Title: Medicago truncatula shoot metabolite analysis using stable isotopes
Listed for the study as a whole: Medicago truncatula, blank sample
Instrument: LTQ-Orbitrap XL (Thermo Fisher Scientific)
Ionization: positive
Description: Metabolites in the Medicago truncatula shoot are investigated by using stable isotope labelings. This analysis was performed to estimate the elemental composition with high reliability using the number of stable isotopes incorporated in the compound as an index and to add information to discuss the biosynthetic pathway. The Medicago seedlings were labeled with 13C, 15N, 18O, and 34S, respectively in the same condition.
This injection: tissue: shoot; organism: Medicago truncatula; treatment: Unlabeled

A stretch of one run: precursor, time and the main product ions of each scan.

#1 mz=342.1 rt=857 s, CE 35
(180.1) 10000
(181.2) 472

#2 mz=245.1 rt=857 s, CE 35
(185.1) 798
(186.1) 855
(189.1) 684
(199.1) 2167
(200.2) 722
(201.2) 616
(202.3) 972
(203.2) 1842
(204.2) 1182
(214.8) 1111
(217.1) 1626
(221.9) 663
(223.1) 914
(224.3) 1028
(227.1) 10000
(228.1) 2954
(230.4) 679
(235.9) 2859

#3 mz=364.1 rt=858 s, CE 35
(202.1) 10000
(346.6) 414

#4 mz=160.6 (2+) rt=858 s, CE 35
(97.0) 2756
(98.0) 4851
(110.1) 3267
(114.1) 2666
(115.0) 4707
(116.0) 8501
(117.0) 2856
(119.0) 5479
(123.0) 2896
(132.1) 3088
(133.1) 7988
(139.3) 8188
(140.2) 3137
(142.0) 10000
(143.1) 8291
(148.2) 3557
(149.1) 2382
(151.2) 3169

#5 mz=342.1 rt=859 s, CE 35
(180.2) 10000
(181.2) 450

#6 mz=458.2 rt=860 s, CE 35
(136.0) 299
(182.1) 320
(241.1) 527
(259.2) 3738
(302.2) 434
(319.2) 1626
(320.1) 223
(337.1) 1653
(422.3) 202
(440.2) 10000
(441.1) 250

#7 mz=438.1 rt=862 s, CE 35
(144.1) 1115
(306.1) 10000

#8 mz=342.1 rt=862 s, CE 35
(180.1) 10000
(185.1) 270
(203.2) 1078
(324.2) 1301
(325.0) 289

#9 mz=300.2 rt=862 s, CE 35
(94.1) 285
(103.1) 298
(120.0) 1415
(121.2) 6465
(138.1) 10000
(144.1) 386
(162.1) 1530
(180.2) 515
(204.1) 824
(246.3) 3428
(264.2) 858
(281.3) 248
(282.2) 5352
(282.9) 2854

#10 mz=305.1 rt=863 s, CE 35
(143.1) 10000
(171.3) 236
(185.1) 1486
(255.3) 359
(258.9) 701
(261.3) 526
(262.4) 363
(264.0) 423
(269.1) 320
(274.1) 312
(275.2) 419
(276.7) 410
(286.5) 990
(287.2) 2136
(288.1) 660
(289.2) 534
(296.0) 718
(305.3) 415

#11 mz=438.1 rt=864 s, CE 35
(144.1) 1102
(306.2) 10000
(392.1) 421

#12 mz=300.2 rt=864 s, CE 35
(94.0) 250
(103.1) 231
(120.1) 1213
(121.1) 4739
(138.0) 10000
(144.1) 257
(162.2) 1499
(180.1) 476
(204.2) 709
(246.1) 3262
(264.2) 816
(282.1) 4702
(283.0) 1934

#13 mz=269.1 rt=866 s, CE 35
(117.1) 213
(140.1) 209
(153.1) 10000
(223.1) 285
(233.1) 618
(241.2) 274
(250.6) 555
(251.2) 1583
(252.3) 276
(253.3) 302
(260.1) 204

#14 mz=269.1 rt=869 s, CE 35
(137.1) 453
(140.0) 1203
(153.1) 10000
(183.1) 467
(215.2) 477
(223.2) 1810
(227.2) 774
(233.2) 1193
(239.3) 686
(240.3) 792
(241.2) 1460
(246.2) 790
(251.1) 7764
(252.2) 1026
(254.1) 812
(255.2) 989
(260.0) 939
(269.4) 613

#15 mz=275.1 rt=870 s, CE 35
(185.1) 1597
(196.1) 5464
(197.1) 2603
(215.1) 1936
(229.2) 2407
(234.1) 1183
(239.0) 1089
(245.3) 1149
(246.4) 1765
(247.3) 1414
(252.0) 1333
(256.2) 1370
(257.2) 10000
(258.2) 1302
(259.4) 1625
(260.3) 1558
(261.2) 1595
(265.8) 1692

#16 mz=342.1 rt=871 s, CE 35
(180.1) 2053
(203.1) 458
(289.0) 291
(297.1) 203
(306.3) 232
(307.1) 2986
(323.4) 289
(324.3) 1981
(324.9) 10000

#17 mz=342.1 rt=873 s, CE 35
(180.1) 2415
(203.2) 431
(222.2) 270
(286.4) 208
(289.1) 350
(296.2) 259
(297.2) 353
(306.3) 389
(307.1) 2390
(323.5) 319
(324.4) 3474
(325.0) 10000

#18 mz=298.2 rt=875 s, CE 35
(119.0) 5112
(135.0) 2399
(166.1) 3474
(185.2) 1782
(227.3) 1555
(241.2) 1283
(252.2) 2404
(253.1) 2944
(254.2) 1316
(255.2) 1439
(256.2) 1183
(263.1) 1176
(269.2) 1652
(270.3) 1444
(280.2) 10000
(281.2) 3486
(288.8) 1960
(298.3) 1344

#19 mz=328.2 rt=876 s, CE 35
(103.0) 941
(121.1) 208
(149.0) 5103
(166.1) 621
(261.1) 240
(264.8) 205
(282.1) 606
(283.1) 472
(284.1) 252
(286.9) 744
(293.1) 5791
(309.7) 1106
(310.9) 10000
(319.1) 363

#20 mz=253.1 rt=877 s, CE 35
(90.9) 1411
(106.1) 565
(112.0) 2218
(120.0) 10000
(150.2) 3521
(192.1) 651
(193.1) 1902
(194.2) 440
(207.1) 703
(209.0) 637
(211.2) 1160
(212.1) 487
(217.2) 699
(224.3) 589
(225.3) 1187
(235.2) 8521
(236.2) 3987
(243.9) 1085

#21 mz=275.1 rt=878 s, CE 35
(130.9) 1381
(145.0) 1385
(157.0) 1110
(185.1) 1974
(196.2) 3459
(197.3) 981
(215.0) 833
(229.1) 2556
(231.1) 4492
(239.3) 842
(245.2) 1371
(246.4) 1414
(247.2) 1135
(257.1) 10000
(258.2) 1558
(259.3) 1401
(260.3) 1252
(266.1) 1388

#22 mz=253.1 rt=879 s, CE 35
(91.0) 445
(106.0) 435
(112.0) 4119
(120.1) 4497
(128.2) 400
(150.1) 6504
(192.4) 953
(193.2) 2666
(194.2) 549
(195.1) 400
(197.1) 399
(209.2) 627
(211.2) 752
(224.2) 409
(225.2) 669
(235.2) 10000
(236.3) 4807
(244.2) 462

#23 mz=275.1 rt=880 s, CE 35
(145.0) 1744
(157.0) 1283
(185.1) 1318
(186.7) 2415
(196.2) 3665
(197.1) 1262
(215.1) 1177
(229.2) 2603
(230.4) 1632
(231.0) 6035
(246.3) 1071
(247.2) 1481
(257.1) 10000
(258.2) 1070
(259.3) 1118
(260.3) 1357
(261.1) 1440
(266.1) 1737

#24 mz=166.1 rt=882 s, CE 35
(120.1) 10000
(124.1) 276
(149.1) 1198

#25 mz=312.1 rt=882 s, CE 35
(231.1) 461
(248.9) 10000
(266.0) 289
(294.2) 378
(294.9) 2079

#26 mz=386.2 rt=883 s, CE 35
(138.1) 371
(224.1) 391
(270.2) 230
(323.4) 392
(332.9) 217
(340.2) 387
(341.0) 239
(342.3) 615
(350.3) 407
(351.2) 2522
(367.3) 765
(368.5) 4033
(369.2) 10000
(376.5) 340

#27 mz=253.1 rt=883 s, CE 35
(91.0) 8516
(112.0) 5664
(150.0) 10000
(168.1) 1946
(180.1) 1260
(192.1) 1866
(193.2) 5601
(194.2) 2111
(207.2) 1395
(209.2) 2245
(210.2) 2441
(211.2) 1426
(217.1) 1202
(224.2) 1930
(234.1) 1849
(235.2) 7598
(236.1) 9258
(237.2) 1906

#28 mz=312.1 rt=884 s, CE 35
(231.1) 473
(249.0) 10000
(266.1) 208
(293.4) 253
(294.3) 543
(295.0) 1760

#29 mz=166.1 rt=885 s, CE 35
(120.1) 10000
(124.0) 224
(148.2) 207
(149.1) 2544

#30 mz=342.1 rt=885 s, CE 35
(135.0) 784
(180.0) 248
(289.1) 1072
(297.0) 2207
(307.0) 8911
(324.9) 10000
